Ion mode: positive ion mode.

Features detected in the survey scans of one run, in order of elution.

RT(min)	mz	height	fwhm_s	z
16.27	522.492	3.8e1	15	-
16.27	563.527	3.2e1	4	-
16.27	560.503	3.0e1	3	-
16.27	492.454	1.5e1	6	-
16.28	567.551	5.3e1	5	-
16.28	618.594	5.0e1	5	-
16.28	697.617	1.8e1	3	-
16.28	689.665	1.2e1	3	-
16.28	754.627	1.2e1	4	-
16.29	674.635	4.8e1	10	-
16.29	579.564	4.2e1	4	-
16.29	512.508	3.2e1	6	-
16.29	718.699	2.9e1	6	-
16.29	140.996	2.8e1	8	-
16.29	657.596	2.3e1	5	-
16.29	514.524	2.1e1	5	-
16.29	927.226	1.9e1	3	-
16.30	574.523	4.7e1	19	-
16.30	676.664	4.7e1	3	-
16.30	103.957	2.8e1	53	-
16.30	532.479	2.2e1	4	-
16.30	732.751	1.7e1	5	-
16.30	113.017	1.2e1	6	-
16.30	644.596	5.0e1	4	-
16.30	633.598	4.2e1	6	-
16.30	549.493	3.7e1	5	-
16.30	704.693	2.9e1	4	-
16.30	136.021	2.1e1	5	-
16.30	573.512	2.1e1	5	-
16.30	702.532	1.9e1	4	-
16.31	406.330	4.8e1	14	-
16.31	565.542	4.1e1	6	-
16.31	702.673	3.6e1	5	-
16.31	690.686	3.2e1	8	-
16.31	663.656	3.0e1	7	-
16.31	685.625	2.2e1	4	-
16.31	102.091	1.7e1	5	-
16.31	186.983	1.6e1	4	-
16.31	223.990	1.5e1	5	-
16.32	621.606	4.1e1	5	-
16.32	599.504	2.5e1	7	-
16.32	143.958	2.5e1	8	-
16.32	539.540	2.4e1	4	-
16.32	558.498	2.3e1	3	-
16.32	145.956	1.7e1	8	-
16.33	562.529	5.2e1	13	-
16.33	650.634	4.8e1	7	-
16.33	565.534	4.1e1	7	-
16.33	661.629	3.6e1	6	-
16.34	609.600	4.3e1	3	-
16.34	603.558	3.7e1	11	-
16.34	555.560	3.0e1	6	-
16.34	600.536	3.0e1	4	-
16.34	718.683	2.9e1	6	-
16.34	313.236	2.6e1	3	-
16.35	646.613	5.3e1	16	-
16.35	610.612	4.7e1	3	-
16.35	666.671	4.1e1	9	-
16.35	665.647	2.9e1	11	-
16.35	527.511	2.6e1	6	-
16.35	385.289	2.6e1	4	-
16.35	927.236	1.8e1	4	-
16.35	633.601	5.2e1	7	-
16.35	524.512	4.5e1	11	-
16.35	560.510	3.6e1	7	-
16.35	539.519	3.4e1	4	-
16.35	103.958	3.0e1	25	-
16.35	443.326	3.0e1	7	-
16.35	675.629	2.7e1	4	-
16.35	556.572	2.1e1	3	-
16.35	182.959	1.9e1	9	-
16.35	479.428	1.2e1	8	-
16.36	534.501	3.7e1	3	-
16.36	675.649	3.5e1	8	-
16.36	112.513	9.1e0	4	-
16.37	549.505	3.1e1	6	-
16.37	573.505	2.5e1	3	-
16.37	505.434	2.3e1	3	-
16.37	547.487	2.3e1	6	-
16.38	550.526	5.0e1	8	-
16.38	616.573	4.8e1	4	-
16.38	649.629	4.3e1	13	-
16.38	575.529	2.7e1	5	-
16.38	542.537	2.5e1	4	-
16.38	424.358	2.4e1	7	-
16.38	724.674	2.3e1	4	-
16.38	531.379	2.1e1	3	-
16.38	273.163	2.0e1	6	-
16.39	605.560	4.8e1	3	-
16.39	577.535	4.4e1	18	-
16.39	667.584	2.4e1	3	-
16.39	544.466	1.9e1	5	-
16.40	607.581	4.9e1	12	-
16.40	536.513	4.4e1	11	-
16.40	660.629	3.7e1	3	-
16.40	694.684	3.4e1	5	-
16.40	690.675	3.3e1	3	-
16.40	615.555	3.2e1	3	-
16.40	656.598	2.9e1	5	-
16.40	561.514	2.9e1	6	-
16.40	441.356	1.9e1	4	-
16.40	111.523	1.6e1	5	-
16.41	662.649	5.0e1	8	-
16.41	686.650	2.8e1	4	-
16.41	643.578	2.5e1	6	-
16.41	554.561	4.7e1	8	-
16.41	692.666	3.6e1	3	-
16.41	617.560	3.2e1	9	-
16.41	143.961	3.1e1	5	-
16.41	506.459	1.9e1	3	-
16.41	691.505	1.3e1	2	-
16.42	582.578	5.6e1	8	-
16.42	607.591	4.7e1	4	-
16.42	540.535	3.7e1	4	-
16.42	598.618	2.9e1	4	-
16.42	715.189	1.4e1	3	-
16.43	664.660	4.3e1	5	-
16.43	663.644	3.8e1	7	-
16.43	649.617	3.3e1	4	-
16.43	764.512	1.6e1	4	-
16.43	541.552	1.6e1	2	-
16.44	646.606	5.8e1	7	-
16.44	624.628	5.1e1	14	-
16.44	637.629	4.6e1	7	-
16.44	579.552	3.8e1	7	-
16.44	587.510	3.6e1	9	-
16.44	573.496	3.4e1	7	-
16.44	563.521	3.4e1	4	-
16.44	601.532	3.2e1	5	-
16.44	684.617	3.1e1	4	-
16.44	485.366	2.3e1	7	-
16.44	731.661	2.1e1	2	-
16.44	482.466	1.9e1	2	-
16.45	636.636	5.7e1	7	-
16.45	554.551	5.6e1	5	-
16.45	429.310	3.0e1	6	-
16.45	139.991	2.8e1	4	-
16.45	700.661	2.7e1	7	-
16.45	498.493	2.6e1	5	-
16.45	763.520	2.5e1	6	-
16.46	610.598	5.8e1	4	-
16.46	568.568	5.3e1	12	-
16.46	522.500	3.3e1	5	-
16.46	654.635	2.3e1	2	-
16.46	473.324	1.3e1	6	-
16.46	619.590	4.9e1	6	-
16.46	602.549	4.7e1	5	-
16.46	538.512	4.5e1	4	-
16.46	621.594	4.4e1	3	-
16.46	600.517	3.4e1	4	-
16.46	519.461	1.9e1	5	-
16.47	595.577	5.2e1	10	-
16.47	413.271	3.0e1	5	-
16.47	102.126	2.3e1	23	-
16.47	380.328	2.2e1	6	-
16.47	102.091	1.5e1	2	-
16.48	523.499	2.2e1	10	-
16.48	170.098	1.6e1	11	-
16.49	593.565	5.5e1	4	-
16.49	401.283	4.4e1	10	-
16.49	562.531	3.5e1	3	-
16.49	598.609	2.8e1	7	-
16.49	641.557	2.7e1	6	-
16.49	371.268	2.6e1	4	-
16.49	501.388	2.2e1	3	-
16.49	339.342	2.1e1	6	-
16.50	582.593	5.2e1	4	-
16.50	610.618	4.1e1	8	-
16.50	702.669	3.4e1	9	-
16.50	659.605	2.9e1	5	-
16.50	521.477	2.3e1	3	-
16.50	136.023	1.6e1	9	-
16.51	692.683	3.2e1	6	-
16.51	500.513	1.6e1	5	-
16.51	505.449	1.6e1	4	-
16.51	479.417	1.6e1	4	-
16.51	583.447	1.3e1	4	-
16.52	338.344	5.5e1	3	-
16.52	645.595	4.7e1	10	-
16.52	630.584	4.4e1	4	-
16.52	217.106	3.4e1	6	-
16.52	525.515	2.4e1	7	-
16.52	384.344	1.8e1	7	-
16.52	678.667	5.0e1	12	-
16.52	591.558	4.5e1	10	-
16.52	508.472	2.6e1	4	-
16.52	584.482	2.2e1	6	-
16.52	394.340	1.6e1	4	-
16.52	474.345	1.5e1	5	-
16.53	549.507	4.1e1	7	-
16.53	520.477	2.2e1	6	-
16.53	717.694	1.5e1	3	-
16.53	336.305	1.3e1	5	-
16.54	610.611	5.6e1	7	-
16.54	552.545	5.1e1	6	-
16.54	644.594	4.7e1	9	-
16.54	603.549	4.3e1	13	-
16.54	617.554	4.1e1	6	-
16.54	540.548	3.5e1	4	-
16.54	663.460	3.4e1	4	-
